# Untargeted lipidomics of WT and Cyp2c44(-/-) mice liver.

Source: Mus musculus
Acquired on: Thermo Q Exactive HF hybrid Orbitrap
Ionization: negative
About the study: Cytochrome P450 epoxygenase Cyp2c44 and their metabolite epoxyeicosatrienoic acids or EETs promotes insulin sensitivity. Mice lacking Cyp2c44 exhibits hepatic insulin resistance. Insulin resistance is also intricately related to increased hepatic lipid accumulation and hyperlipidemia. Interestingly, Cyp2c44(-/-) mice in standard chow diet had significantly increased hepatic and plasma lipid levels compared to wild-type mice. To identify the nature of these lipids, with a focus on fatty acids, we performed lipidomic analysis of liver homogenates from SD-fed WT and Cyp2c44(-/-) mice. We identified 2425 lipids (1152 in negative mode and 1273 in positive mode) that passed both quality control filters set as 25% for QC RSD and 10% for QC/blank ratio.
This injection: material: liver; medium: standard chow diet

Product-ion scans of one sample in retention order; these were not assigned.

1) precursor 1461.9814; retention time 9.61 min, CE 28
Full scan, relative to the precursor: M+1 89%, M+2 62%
{"data": [[152.9962, 45], [267.2337, 15], [279.2333, 100], [280.2368, 4], [293.2491, 14], [300.9527, 4], [305.2496, 10], [415.2250, 9], [433.2368, 4], [1461.9802, 87]]}

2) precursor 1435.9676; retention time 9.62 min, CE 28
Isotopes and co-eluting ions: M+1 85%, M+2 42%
{"data": [[152.9961, 37], [265.2172, 3], [267.2331, 29], [279.2332, 100], [280.2363, 4], [415.2259, 9], [433.2360, 5], [683.4629, 4], [695.4644, 3], [1435.9658, 79]]}

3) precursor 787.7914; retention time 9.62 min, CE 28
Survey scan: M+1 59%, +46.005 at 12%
{"data": [[139.0072, 4], [192.7719, 2], [281.2500, 6], [300.9543, 9], [327.2350, 3], [787.7922, 100]]}

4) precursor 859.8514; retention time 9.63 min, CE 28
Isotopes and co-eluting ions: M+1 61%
{"data": [[78.9587, 39], [94.1271, 4], [148.9607, 4], [168.0435, 39], [252.8028, 4], [300.9555, 16], [300.9930, 7], [306.0842, 4], [312.8896, 3], [418.1810, 4], [799.6714, 67], [800.6672, 18], [813.8365, 8], [841.8292, 7], [859.8513, 100]]}

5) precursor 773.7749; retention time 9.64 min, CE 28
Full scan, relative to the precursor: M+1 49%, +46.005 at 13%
{"data": [[123.9542, 4], [266.2643, 4], [300.9470, 10], [300.9864, 7], [320.0814, 4], [354.8297, 4], [730.3671, 5], [773.7761, 100]]}

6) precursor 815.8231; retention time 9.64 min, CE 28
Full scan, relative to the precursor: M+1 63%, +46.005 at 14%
{"data": [[72.0407, 1], [140.0946, 1], [181.9466, 1], [300.9420, 3], [300.9846, 3], [393.9351, 1], [410.3659, 1], [534.9650, 1], [773.8010, 1], [815.8231, 100]]}

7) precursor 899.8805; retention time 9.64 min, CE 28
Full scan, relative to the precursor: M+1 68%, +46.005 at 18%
{"data": [[73.0289, 3], [99.9876, 3], [130.0101, 2], [237.9970, 2], [300.9569, 6], [337.7499, 2], [546.0923, 2], [839.8594, 4], [855.8986, 3], [857.8770, 2], [871.8912, 2], [881.8752, 2], [899.8816, 100]]}

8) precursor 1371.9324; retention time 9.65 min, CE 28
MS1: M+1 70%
{"data": [[96.9696, 6], [152.9962, 55], [217.2247, 5], [227.2021, 56], [242.1458, 2], [253.2176, 47], [255.2336, 16], [279.2330, 48], [281.2489, 28], [300.9738, 3], [363.1940, 6], [381.2033, 4], [389.2119, 5], [391.2261, 5], [437.4058, 2], [1143.3418, 3], [1371.9316, 100]]}

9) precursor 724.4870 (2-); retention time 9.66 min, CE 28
{"data": [[152.9961, 14], [279.2333, 100], [280.2365, 14], [281.2488, 40], [282.2522, 6], [415.2260, 8], [724.4877, 29], [1169.7407, 3]]}

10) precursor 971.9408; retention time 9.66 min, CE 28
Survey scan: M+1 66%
{"data": [[87.0088, 5], [107.9934, 2], [222.2760, 1], [300.9507, 2], [354.0729, 1], [354.1300, 1], [885.9028, 7], [909.9224, 2], [911.8874, 2], [913.8964, 1], [925.9305, 3], [927.9295, 2], [935.9151, 2], [943.9257, 1], [953.9272, 3], [954.9333, 1], [971.9382, 100]]}

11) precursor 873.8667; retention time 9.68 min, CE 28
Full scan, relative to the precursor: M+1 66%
{"data": [[78.9586, 1], [97.0964, 3], [168.0437, 1], [215.2081, 2], [249.8508, 1], [300.9680, 1], [481.2533, 1], [811.8708, 2], [813.8091, 2], [855.8549, 7], [856.8532, 1], [873.8651, 100]]}

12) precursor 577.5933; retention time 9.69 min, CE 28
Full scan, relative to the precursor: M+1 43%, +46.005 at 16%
{"data": [[244.2771, 1], [245.3096, 1], [252.1660, 1], [300.9678, 4], [577.5933, 100]]}

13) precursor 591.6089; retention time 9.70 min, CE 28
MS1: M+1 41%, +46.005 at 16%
{"data": [[71.9639, 2], [73.0484, 3], [117.9438, 2], [118.8922, 2], [300.9668, 3], [591.6094, 100]]}

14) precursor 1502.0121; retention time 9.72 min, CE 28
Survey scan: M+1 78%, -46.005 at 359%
{"data": [[152.9961, 58], [166.8904, 3], [279.2333, 96], [280.2363, 8], [281.2490, 24], [282.2529, 4], [283.2635, 10], [300.9705, 19], [303.2340, 5], [305.2494, 16], [307.2658, 13], [309.2810, 11], [329.2495, 3], [415.2252, 10], [433.2338, 5], [599.6497, 3], [1502.0111, 100]]}

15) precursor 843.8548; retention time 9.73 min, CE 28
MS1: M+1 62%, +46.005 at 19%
{"data": [[93.8738, 1], [210.9556, 1], [210.9788, 1], [300.9823, 1], [843.8552, 100]]}

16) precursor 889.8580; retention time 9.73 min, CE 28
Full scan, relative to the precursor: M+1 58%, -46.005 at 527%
{"data": [[208.1467, 6], [329.1302, 5], [843.8539, 100], [844.8605, 29], [871.0892, 7]]}

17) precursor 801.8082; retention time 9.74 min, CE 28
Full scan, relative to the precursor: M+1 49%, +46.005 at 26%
{"data": [[75.9855, 3], [78.9586, 3], [255.2330, 23], [279.2336, 57], [300.9681, 15], [658.0329, 3], [742.5408, 29], [801.8076, 100]]}

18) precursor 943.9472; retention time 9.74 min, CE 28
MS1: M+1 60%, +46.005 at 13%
{"data": [[73.0288, 7], [300.9501, 8], [300.9906, 4], [365.2295, 2], [401.9665, 2], [443.3387, 2], [653.3587, 3], [883.8928, 6], [885.9020, 38], [886.9099, 9], [925.9301, 13], [926.9365, 2], [943.9391, 100]]}

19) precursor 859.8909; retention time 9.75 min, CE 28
{"data": [[78.9587, 59], [94.1314, 7], [168.0435, 72], [217.2160, 8], [325.9273, 7], [799.6707, 100], [800.6700, 31]]}

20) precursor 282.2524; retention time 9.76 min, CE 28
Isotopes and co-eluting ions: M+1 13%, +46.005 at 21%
{"data": [[50.7900, 4], [63.1384, 4], [118.0932, 4], [178.6671, 5], [282.2525, 100]]}

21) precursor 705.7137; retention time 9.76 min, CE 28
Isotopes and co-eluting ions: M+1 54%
{"data": [[59.0141, 86], [94.1313, 12], [300.9691, 56], [351.0170, 11], [380.8545, 11], [472.2131, 11], [705.7144, 100]]}

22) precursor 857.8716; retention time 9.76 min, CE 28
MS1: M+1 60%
{"data": [[78.9587, 12], [99.1041, 2], [168.0428, 11], [241.0146, 1], [255.2324, 2], [300.9579, 6], [574.1262, 2], [796.9935, 2], [797.6573, 16], [798.6577, 5], [815.8287, 3], [857.8676, 100]]}

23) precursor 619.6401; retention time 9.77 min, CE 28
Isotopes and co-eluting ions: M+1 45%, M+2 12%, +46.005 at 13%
{"data": [[300.9579, 8], [569.8185, 2], [619.6407, 100]]}

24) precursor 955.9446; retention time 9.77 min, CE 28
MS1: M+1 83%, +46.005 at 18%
{"data": [[300.9398, 2], [300.9809, 4], [394.8945, 1], [516.0402, 1], [624.0030, 2], [652.8621, 1], [911.9485, 6], [937.9328, 4], [955.9435, 100]]}

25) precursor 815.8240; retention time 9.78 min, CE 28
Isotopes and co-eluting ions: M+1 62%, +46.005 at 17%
{"data": [[63.4872, 8], [94.1248, 8], [108.4807, 8], [113.4738, 7], [129.7466, 7], [217.4979, 10], [246.4135, 7], [642.2983, 8], [815.8216, 100]]}

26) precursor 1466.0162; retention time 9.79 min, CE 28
{"data": [[152.9961, 47], [267.2323, 3], [279.2334, 100], [280.2374, 4], [281.2489, 28], [295.2652, 25], [300.9748, 5], [415.2266, 12], [433.2358, 7], [1466.0139, 79]]}

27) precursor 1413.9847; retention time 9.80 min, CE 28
{"data": [[152.9962, 51], [157.1084, 3], [227.2017, 3], [241.2174, 40], [253.2174, 6], [255.2333, 15], [267.2335, 9], [269.2487, 5], [279.2335, 54], [279.2681, 3], [280.2354, 2], [281.2491, 49], [282.2523, 2], [300.9727, 4], [377.2125, 6], [391.2276, 2], [395.2207, 4], [415.2259, 6], [433.2366, 3], [659.4633, 3], [697.4797, 4], [1413.9832, 100]]}

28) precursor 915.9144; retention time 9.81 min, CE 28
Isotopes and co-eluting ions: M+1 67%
{"data": [[153.9760, 1], [216.8679, 2], [281.1687, 1], [575.1601, 1], [853.9252, 2], [855.8560, 2], [885.9137, 1], [897.9037, 6], [915.9133, 100]]}

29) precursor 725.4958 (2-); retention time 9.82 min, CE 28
{"data": [[152.9964, 22], [213.8571, 7], [255.2326, 7], [279.2335, 94], [280.2371, 15], [281.2491, 100], [282.2510, 9], [283.2645, 8], [300.9677, 5], [307.2661, 5], [415.2256, 8], [417.2406, 5], [725.4962, 23], [1169.7339, 3], [1171.7622, 4]]}

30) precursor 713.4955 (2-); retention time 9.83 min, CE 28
{"data": [[152.9961, 15], [255.2333, 44], [256.2366, 5], [279.2332, 45], [280.2368, 6], [281.2490, 100], [282.2524, 15], [300.9550, 6], [391.2260, 5], [415.2277, 4], [417.2393, 4], [581.3745, 3], [713.4957, 38], [1145.7393, 5]]}

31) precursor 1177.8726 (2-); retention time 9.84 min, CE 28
{"data": [[255.2333, 33], [256.2361, 5], [279.2333, 49], [280.2367, 8], [281.2489, 100], [282.2522, 17], [283.2643, 4], [307.2641, 7], [391.2258, 4], [415.2284, 5], [417.2428, 5], [700.4906, 3], [713.4958, 38], [713.9962, 37], [714.4960, 12], [726.5031, 27], [727.0049, 27], [727.5015, 9]]}

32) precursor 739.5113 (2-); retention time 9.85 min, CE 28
{"data": [[106.7075, 3], [152.9960, 21], [159.7276, 3], [255.2334, 10], [279.2332, 100], [280.2367, 11], [281.2489, 63], [282.2524, 9], [283.2657, 6], [300.9842, 8], [303.2341, 10], [304.2373, 7], [305.2531, 3], [307.2640, 17], [309.2804, 39], [310.2846, 4], [415.2278, 9], [739.5107, 62], [1193.0171, 4], [1197.7694, 4], [1332.3831, 3]]}

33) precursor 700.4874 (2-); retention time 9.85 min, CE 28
{"data": [[152.9960, 23], [217.9686, 3], [253.2170, 6], [255.2332, 100], [256.2364, 9], [279.2331, 55], [280.2371, 7], [281.2491, 77], [282.2517, 9], [391.2281, 10], [700.4888, 38], [1119.7238, 3], [1121.7622, 3]]}

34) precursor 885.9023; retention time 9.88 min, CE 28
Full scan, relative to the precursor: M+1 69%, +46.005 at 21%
{"data": [[78.9585, 5], [116.1377, 2], [152.9961, 5], [241.0121, 12], [259.0224, 2], [283.2650, 17], [284.2674, 4], [300.9712, 7], [303.2344, 11], [359.0308, 1], [369.6954, 1], [419.2587, 3], [456.8089, 1], [581.3062, 2], [599.3299, 2], [775.1602, 1], [885.9014, 100]]}

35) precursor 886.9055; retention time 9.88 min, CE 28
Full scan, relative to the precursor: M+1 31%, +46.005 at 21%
{"data": [[78.9587, 4], [152.9964, 4], [217.2180, 3], [223.0008, 2], [241.0128, 9], [283.2639, 10], [284.2665, 4], [300.9615, 3], [303.2354, 4], [526.2415, 3], [886.9054, 100]]}

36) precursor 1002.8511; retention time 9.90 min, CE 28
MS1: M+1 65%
{"data": [[283.2437, 11], [300.9785, 8], [327.2338, 100], [328.2359, 7], [984.9737, 9]]}

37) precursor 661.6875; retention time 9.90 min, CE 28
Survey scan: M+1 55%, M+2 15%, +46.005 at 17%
{"data": [[215.7957, 5], [553.6649, 2], [661.6877, 100]]}

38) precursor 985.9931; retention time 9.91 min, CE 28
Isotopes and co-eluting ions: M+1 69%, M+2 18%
{"data": [[217.2173, 5], [227.7766, 3], [275.3172, 3], [464.1094, 3], [629.8317, 3], [770.8788, 4], [927.9522, 9], [939.9725, 6], [940.9803, 4], [967.9730, 5], [985.9887, 100]]}

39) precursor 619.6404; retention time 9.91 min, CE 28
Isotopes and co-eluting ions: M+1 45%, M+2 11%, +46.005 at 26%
{"data": [[64.9889, 7], [113.8873, 10], [224.2009, 8], [274.9160, 8], [300.9379, 14], [300.9752, 29], [443.3011, 9], [581.3560, 8], [619.6409, 100]]}

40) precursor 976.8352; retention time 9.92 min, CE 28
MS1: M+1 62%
{"data": [[283.2441, 12], [327.2339, 100], [328.2376, 7], [976.8364, 4]]}

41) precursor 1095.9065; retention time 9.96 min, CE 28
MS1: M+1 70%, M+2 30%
{"data": [[78.9587, 51], [115.0991, 3], [168.0434, 44], [216.8647, 3], [255.2336, 40], [281.2488, 26], [283.2656, 11], [751.6133, 10], [753.6274, 19], [779.6444, 34], [780.6411, 6], [1035.6344, 3], [1035.8857, 100], [1036.8851, 21], [1095.8914, 16]]}

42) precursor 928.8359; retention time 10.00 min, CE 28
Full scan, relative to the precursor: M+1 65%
{"data": [[79.1036, 4], [103.1059, 4], [249.0076, 4], [253.2177, 40], [255.2330, 100], [256.2367, 6], [279.2335, 23], [281.2491, 48], [300.9807, 12], [311.3558, 4], [560.4717, 4], [684.7002, 4], [762.7444, 5], [788.4238, 3]]}

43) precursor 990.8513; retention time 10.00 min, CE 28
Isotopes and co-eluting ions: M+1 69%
{"data": [[160.9559, 4], [283.2429, 10], [300.9789, 9], [327.2338, 100], [328.2350, 7], [990.8484, 3]]}

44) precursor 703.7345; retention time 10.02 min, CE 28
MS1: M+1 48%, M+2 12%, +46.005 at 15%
{"data": [[50.0759, 2], [65.0496, 2], [66.9349, 2], [120.8574, 2], [258.3177, 2], [261.2739, 2], [300.9456, 4], [300.9855, 4], [491.9117, 2], [600.4015, 3], [703.7348, 100]]}

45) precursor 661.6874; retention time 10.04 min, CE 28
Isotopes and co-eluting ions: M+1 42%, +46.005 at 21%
{"data": [[56.8219, 6], [57.2619, 5], [65.3909, 7], [85.5385, 6], [153.9286, 6], [174.6949, 6], [300.9688, 30], [661.6871, 100]]}

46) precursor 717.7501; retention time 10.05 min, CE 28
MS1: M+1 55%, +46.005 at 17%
{"data": [[51.8716, 6], [67.6866, 5], [94.4222, 6], [150.5739, 6], [215.7830, 8], [717.7498, 100]]}

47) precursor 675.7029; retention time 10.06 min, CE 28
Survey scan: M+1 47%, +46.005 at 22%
{"data": [[63.9012, 8], [76.9455, 10], [156.8066, 9], [675.7022, 100]]}

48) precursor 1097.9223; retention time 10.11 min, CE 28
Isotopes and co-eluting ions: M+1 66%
{"data": [[78.9587, 59], [168.0434, 55], [255.2335, 23], [283.2648, 69], [753.6293, 60], [754.6346, 7], [771.6364, 4], [781.6609, 21], [782.6565, 3], [1037.9011, 100], [1038.8975, 20]]}

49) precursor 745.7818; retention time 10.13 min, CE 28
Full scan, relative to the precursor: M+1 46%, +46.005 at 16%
{"data": [[82.9953, 2], [300.9510, 11], [366.9775, 2], [737.8472, 3], [745.7820, 100]]}

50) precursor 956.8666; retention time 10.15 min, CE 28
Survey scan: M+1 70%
{"data": [[66.9568, 3], [189.9543, 4], [279.2002, 5], [279.2334, 90], [280.2358, 7], [281.2488, 100], [283.2645, 5], [300.9593, 14], [470.4957, 4], [540.2017, 4], [733.4016, 4]]}

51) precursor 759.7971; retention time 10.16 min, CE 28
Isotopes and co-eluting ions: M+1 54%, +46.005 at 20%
{"data": [[75.9694, 5], [300.9443, 10], [300.9845, 11], [423.3993, 5], [759.7962, 100]]}

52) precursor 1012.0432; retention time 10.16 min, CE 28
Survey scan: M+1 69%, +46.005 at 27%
{"data": [[146.9950, 3], [226.9740, 2], [243.2411, 3], [300.9552, 11], [520.6308, 3], [565.8113, 3], [932.2119, 3], [1012.0417, 100]]}

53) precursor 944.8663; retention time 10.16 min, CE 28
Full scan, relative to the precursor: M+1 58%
{"data": [[130.0994, 6], [217.2280, 11], [255.2329, 9], [269.2488, 11], [281.2488, 100], [282.2515, 9], [283.2640, 14], [591.1017, 7], [629.2195, 6]]}

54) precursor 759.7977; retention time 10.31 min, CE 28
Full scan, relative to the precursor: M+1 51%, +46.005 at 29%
{"data": [[161.0132, 5], [246.1234, 5], [283.9054, 5], [300.9379, 9], [300.9789, 33], [706.1827, 5], [759.7991, 100]]}

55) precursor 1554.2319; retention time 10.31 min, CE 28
{"data": [[120.9697, 12], [122.9852, 13], [138.9801, 9], [164.9963, 9], [167.0483, 7], [172.8008, 15], [234.1025, 8], [235.1099, 14], [241.0122, 77], [276.1137, 21], [285.0384, 14], [327.0849, 8], [344.1747, 9], [396.1549, 14], [397.1570, 7], [1392.1768, 16], [1393.1752, 100], [1394.2043, 12], [1434.1993, 9], [1435.1897, 79], [1436.1826, 8], [1537.2216, 28]]}

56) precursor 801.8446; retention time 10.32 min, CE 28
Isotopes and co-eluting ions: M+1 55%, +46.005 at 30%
{"data": [[78.9587, 4], [168.0432, 4], [217.2239, 4], [224.0694, 3], [255.2332, 43], [279.2336, 100], [480.3117, 4], [742.5416, 50], [801.8444, 62]]}

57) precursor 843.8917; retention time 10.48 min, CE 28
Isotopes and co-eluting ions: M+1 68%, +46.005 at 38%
{"data": [[61.9883, 8], [71.0505, 4], [78.9594, 4], [126.8322, 3], [168.0417, 5], [279.2350, 4], [300.9446, 6], [300.9845, 9], [488.7646, 4], [783.6334, 5], [794.5593, 5], [843.8917, 100]]}

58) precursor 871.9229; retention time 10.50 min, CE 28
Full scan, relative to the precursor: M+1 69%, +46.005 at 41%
{"data": [[61.9883, 3], [88.0065, 3], [107.0039, 3], [112.1400, 3], [112.9860, 11], [300.9529, 15], [300.9931, 4], [392.6733, 4], [666.1021, 4], [871.9232, 100]]}

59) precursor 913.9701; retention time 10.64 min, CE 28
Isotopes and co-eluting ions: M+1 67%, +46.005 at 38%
{"data": [[217.1584, 4], [441.6622, 3], [913.9711, 100]]}

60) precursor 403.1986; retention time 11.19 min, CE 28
{"data": [[57.0348, 39], [68.9949, 40], [79.0385, 32], [87.0087, 75], [99.0453, 37], [112.9860, 100], [145.8988, 34], [215.8045, 40], [215.8256, 68], [280.0421, 32], [294.2483, 32], [300.9536, 46], [348.3776, 39], [403.1987, 67]]}
